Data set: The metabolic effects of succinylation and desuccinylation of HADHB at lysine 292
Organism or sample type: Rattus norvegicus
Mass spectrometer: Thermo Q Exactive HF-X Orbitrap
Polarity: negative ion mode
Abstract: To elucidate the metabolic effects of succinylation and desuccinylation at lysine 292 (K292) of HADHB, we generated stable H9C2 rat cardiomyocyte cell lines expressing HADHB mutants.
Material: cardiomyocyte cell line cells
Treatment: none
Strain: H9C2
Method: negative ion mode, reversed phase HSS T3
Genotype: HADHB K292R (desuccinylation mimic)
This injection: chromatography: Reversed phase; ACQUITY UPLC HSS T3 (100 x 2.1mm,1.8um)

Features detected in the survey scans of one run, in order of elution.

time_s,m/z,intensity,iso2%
284,301.201,6.6e5,-
284,133.013,6.3e5,-
284,169.049,6.2e5,-
284,188.951,5.2e5,-
284,391.050,5.2e5,-
284,140.034,5.1e5,-
284,254.959,4.8e5,-
284,181.009,4.5e5,-
284,174.886,4.3e5,-
284,211.133,3.6e6,-
284,229.143,1.5e6,-
284,271.154,1.2e6,-
284,339.145,8.5e5,-
284,137.059,7.6e5,-
284,188.100,5.9e5,-
284,529.948,5.6e5,-
284,360.147,5.4e5,-
284,94.029,4.7e5,-
285,217.002,3.9e6,-
285,253.144,2.6e6,-
285,277.108,1.6e6,-
285,460.211,7.8e5,-
285,179.034,6.9e5,-
285,144.991,5.7e5,-
285,87.011,4.5e5,-
286,180.030,1.6e6,-
286,156.924,1.1e6,-
286,257.238,4.7e5,-
286,234.158,4.2e5,-
287,187.133,4.6e6,-
287,345.228,7.5e5,-
287,141.055,6.3e5,-
287,318.589,5.5e5,-
287,548.957,4.2e5,-
287,153.091,6.1e5,-
287,236.128,5.5e5,-
287,299.007,4.3e5,-
287,103.002,4.3e5,-
288,163.075,1.5e6,-
288,112.039,6.2e5,-
288,272.088,5.2e5,-
289,340.122,4.8e6,-
289,492.125,1.4e6,-
289,162.838,7.8e5,-
289,88.011,6.3e5,-
289,155.107,5.6e5,-
289,240.080,4.7e5,-
290,285.033,3.2e6,-
290,236.095,1.5e6,-
290,223.082,8.6e5,-
290,98.024,7.4e5,-
290,259.155,7.7e5,-
290,236.078,7.2e5,-
290,139.039,5.3e5,-
291,365.117,3.3e6,-
291,241.216,1.2e6,-
291,193.089,9.0e5,-
291,287.140,8.3e5,-
291,244.984,8.0e5,-
291,162.893,7.1e5,-
291,299.186,6.7e5,-
291,119.946,6.0e5,-
291,158.126,5.3e5,-
291,144.074,4.4e5,-
291,183.065,4.3e5,-
291,304.103,4.2e5,-
292,186.166,1.9e6,-
292,302.107,1.7e6,-
292,284.134,8.4e5,-
292,524.929,8.2e5,-
292,207.141,8.1e5,-
292,121.038,7.3e5,-
292,231.978,6.7e5,-
292,212.910,5.3e5,-
292,273.135,5.2e5,-
292,93.033,4.7e5,-
292,297.168,4.3e5,-
293,124.132,5.6e6,-
293,154.091,1.8e6,-
293,299.097,9.2e5,-
293,261.961,7.6e5,-
293,97.065,7.5e5,-
293,255.069,7.4e5,-
293,273.474,7.3e5,-
293,193.098,2.2e6,-
293,166.014,1.2e6,-
293,85.028,1.2e6,-
293,361.042,6.4e5,-
293,255.123,6.3e5,-
293,247.097,5.9e5,-
293,269.176,5.0e5,-
293,91.027,4.4e5,-
294,547.958,2.3e6,-
294,278.143,1.6e6,-
294,294.480,1.4e6,-
294,112.039,6.5e5,-
294,155.034,6.5e5,-
294,132.029,5.2e5,-
294,153.000,4.7e5,-
295,213.112,2.8e6,-
295,246.170,2.4e6,-
295,274.201,1.3e6,-
295,207.069,9.8e5,-
295,197.081,7.7e5,-
295,273.171,6.1e5,-
295,283.454,5.3e5,-
295,608.195,5.2e5,-
295,514.168,5.2e5,-
295,170.045,4.1e5,-
296,147.044,4.0e6,-
296,230.122,1.3e6,-
296,351.112,1.0e6,-
296,229.049,4.5e5,-
296,195.068,4.3e5,-
296,556.231,2.2e6,-
296,298.166,7.3e5,-
296,125.060,5.4e5,-
296,96.976,4.8e5,-
296,558.901,4.1e5,-
297,283.137,1.7e6,-
297,370.168,1.4e6,-
297,558.229,1.3e6,-
297,118.968,1.3e6,-
298,178.086,2.3e6,-
298,171.027,1.4e6,-
298,330.174,1.3e6,-
298,211.096,1.2e6,-
298,241.107,5.5e5,-
298,127.050,5.3e5,-
298,140.011,5.0e5,-
298,168.029,4.7e5,-
298,153.055,4.3e5,-
299,222.113,5.3e5,-
299,235.100,4.9e5,-
299,80.964,4.2e5,-
299,167.070,1.3e6,-
299,192.958,7.5e5,-
299,231.123,6.2e5,-
299,616.294,5.9e5,-
299,245.139,4.5e5,-
300,279.122,1.2e6,-
300,318.135,5.3e5,-
300,509.290,4.9e5,-
300,166.087,4.4e5,-
300,301.201,4.3e5,-
300,200.137,4.2e5,-
301,125.096,4.8e6,-
301,208.930,7.8e5,-
301,223.018,7.0e5,-
301,308.152,6.1e5,-
301,544.177,5.3e5,-
301,167.107,4.6e5,-
301,108.901,4.5e5,-
302,243.124,1.0e6,-
302,231.978,5.5e5,-
302,136.033,5.2e5,-
302,181.086,4.8e5,-
302,478.167,4.3e5,-
302,152.034,4.9e6,-
302,163.092,9.0e5,-
302,474.227,4.7e5,-
303,158.060,9.7e5,-
303,586.241,7.0e5,-
303,264.127,6.3e5,-
303,283.154,4.9e5,-
304,227.129,5.3e6,-
304,195.102,2.1e6,-
304,127.076,2.0e6,-
304,160.052,1.6e6,-
304,357.221,1.4e6,-
304,148.015,1.3e6,-
304,377.036,1.3e6,-
304,257.059,8.8e5,-
304,151.050,8.8e5,-
304,136.862,5.6e5,-
304,233.094,4.4e5,-
305,181.973,1.6e6,-
305,269.088,1.4e6,-
305,287.151,1.4e6,-
305,262.170,1.3e6,-
305,237.111,1.0e6,-
305,109.028,5.2e5,-
305,257.176,6.7e5,-
305,176.092,5.6e5,-
305,152.002,4.8e5,-
305,234.158,4.5e5,-
305,303.084,4.4e5,-
306,386.211,3.2e6,-
306,232.974,3.2e6,-
306,164.017,1.6e6,-
306,490.222,1.2e6,-
306,192.944,9.3e5,-
306,191.071,5.5e5,-
306,277.108,5.4e5,-
307,348.144,2.3e6,-
307,154.990,2.3e6,-
307,634.260,1.7e6,-
307,524.240,1.5e6,-
307,301.069,1.4e6,-
307,210.930,1.3e6,-
